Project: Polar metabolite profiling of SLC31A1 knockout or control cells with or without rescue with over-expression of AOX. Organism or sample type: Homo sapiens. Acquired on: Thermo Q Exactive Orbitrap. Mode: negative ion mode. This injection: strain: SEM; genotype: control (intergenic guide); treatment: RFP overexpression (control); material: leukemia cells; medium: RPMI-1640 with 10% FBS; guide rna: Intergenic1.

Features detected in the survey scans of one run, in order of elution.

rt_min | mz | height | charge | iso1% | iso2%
18.35 | 516.799 | 8.5e4 | - | - | -
18.35 | 725.714 | 7.7e4 | - | - | -
18.35 | 261.883 | 7.3e4 | - | - | -
18.35 | 811.683 | 7.2e4 | - | - | -
18.37 | 200.942 | 1.4e5 | - | - | -
18.37 | 888.627 | 1.3e5 | - | - | -
18.37 | 664.743 | 1.2e5 | - | - | -
18.37 | 700.716 | 1.1e5 | - | - | -
18.37 | 705.718 | 8.9e4 | - | - | -
18.37 | 599.750 | 8.9e4 | - | - | -
18.37 | 379.835 | 8.5e4 | - | - | -
18.39 | 432.817 | 1.7e6 | 1 | 7 | 13
18.39 | 325.868 | 1.1e5 | - | - | -
18.39 | 591.763 | 9.6e4 | - | - | -
18.40 | 448.791 | 7.0e5 | 1 | 7 | 17
18.40 | 488.783 | 4.0e5 | 1 | 9 | 32
18.40 | 554.756 | 3.5e5 | 1 | 7 | 22
18.40 | 594.748 | 2.1e5 | - | - | -
18.40 | 180.952 | 2.1e5 | - | - | -
18.40 | 782.663 | 1.4e5 | - | - | -
18.40 | 619.750 | 9.4e4 | - | - | -
18.42 | 138.020 | 1.4e6 | - | - | -
18.42 | 194.908 | 4.3e5 | - | - | -
18.42 | 262.878 | 4.2e5 | - | - | -
18.42 | 220.945 | 4.0e5 | - | - | -
18.42 | 140.940 | 2.9e5 | - | - | -
18.42 | 766.689 | 2.0e5 | - | - | -
18.42 | 344.824 | 1.8e5 | - | - | -
18.42 | 285.875 | 1.7e5 | - | - | -
18.42 | 119.002 | 1.6e5 | - | - | -
18.42 | 485.798 | 1.1e5 | - | - | -
18.42 | 112.988 | 8.6e4 | - | - | -
18.42 | 187.935 | 8.4e4 | - | - | -
18.42 | 627.736 | 8.2e4 | - | - | -
18.42 | 301.907 | 7.7e4 | - | - | -
18.42 | 74.968 | 7.4e4 | - | - | -
18.42 | 994.592 | 7.1e4 | - | - | -
18.45 | 95.986 | 1.6e6 | - | - | -
18.45 | 139.976 | 1.3e6 | - | - | -
18.45 | 272.901 | 1.2e5 | - | - | -
18.45 | 97.984 | 1.1e5 | - | - | -
18.45 | 493.785 | 8.7e4 | 1 | 44 | -
18.45 | 300.873 | 8.7e4 | - | - | -
18.45 | 721.692 | 7.1e4 | - | - | -
18.47 | 504.757 | 1.4e5 | - | - | -
18.47 | 160.950 | 9.8e5 | - | - | -
18.47 | 72.970 | 9.5e5 | - | - | -
18.47 | 342.826 | 7.3e5 | 1 | 4 | -
18.47 | 382.819 | 6.3e5 | 1 | 6 | 23
18.47 | 276.854 | 5.9e5 | 1 | 2 | 23
18.47 | 236.862 | 4.5e5 | - | - | -
18.47 | 198.906 | 4.1e5 | - | - | -
18.47 | 118.958 | 2.5e5 | - | - | -
18.47 | 464.764 | 1.7e5 | - | - | -
18.47 | 398.793 | 1.6e5 | - | - | -
18.47 | 570.730 | 1.5e5 | 1 | 5 | -
18.47 | 358.800 | 1.2e5 | - | - | -
18.47 | 610.724 | 1.0e5 | - | - | -
18.47 | 238.860 | 1.0e5 | - | - | -
18.47 | 466.762 | 8.0e4 | - | - | -
18.47 | 607.737 | 7.1e4 | - | - | -
18.47 | 162.948 | 7.1e4 | - | - | -
18.47 | 661.722 | 7.1e4 | - | - | -
18.50 | 154.916 | 2.7e5 | - | - | -
18.50 | 440.804 | 1.3e5 | 1 | 35 | -
18.50 | 206.929 | 9.9e4 | - | - | -
18.53 | 304.870 | 1.2e5 | - | - | -
18.53 | 141.974 | 1.1e5 | - | - | -
18.53 | 112.988 | 9.3e4 | - | - | -
18.55 | 676.698 | 1.3e5 | - | - | -
18.58 | 713.705 | 8.7e4 | - | - | -
18.65 | 112.988 | 1.1e5 | - | - | -
18.65 | 758.702 | 7.3e4 | - | - | -
18.80 | 709.740 | 8.4e4 | - | - | -
18.80 | 742.725 | 8.3e4 | - | - | -
18.85 | 656.757 | 8.7e4 | 1 | 40 | -
18.86 | 734.739 | 1.6e5 | - | - | -
18.88 | 962.646 | 9.7e4 | - | - | -
18.88 | 112.988 | 7.5e4 | - | - | -
18.88 | 762.724 | 7.4e4 | - | - | -
18.88 | 754.738 | 7.2e4 | - | - | -
18.90 | 506.833 | 1.9e5 | - | - | -
18.90 | 681.758 | 8.3e4 | - | - | -
18.93 | 689.745 | 9.0e4 | - | - | -
18.95 | 648.770 | 7.5e4 | 1 | 27 | -
18.96 | 840.708 | 1.5e5 | - | - | -
18.96 | 546.825 | 1.0e5 | - | - | -
18.96 | 112.988 | 9.5e4 | - | - | -
18.96 | 640.784 | 7.4e4 | - | - | -
18.99 | 946.673 | 8.2e4 | - | - | -
19.01 | 612.801 | 1.3e5 | - | - | -
19.03 | 367.883 | 1.6e5 | - | - | -
19.04 | 347.887 | 1.8e5 | - | - | -
19.27 | 129.020 | 7.4e5 | - | - | -
19.53 | 94.993 | 4.6e5 | - | - | -
19.79 | 99.009 | 3.6e5 | - | - | -
19.82 | 94.993 | 5.1e5 | - | - | -
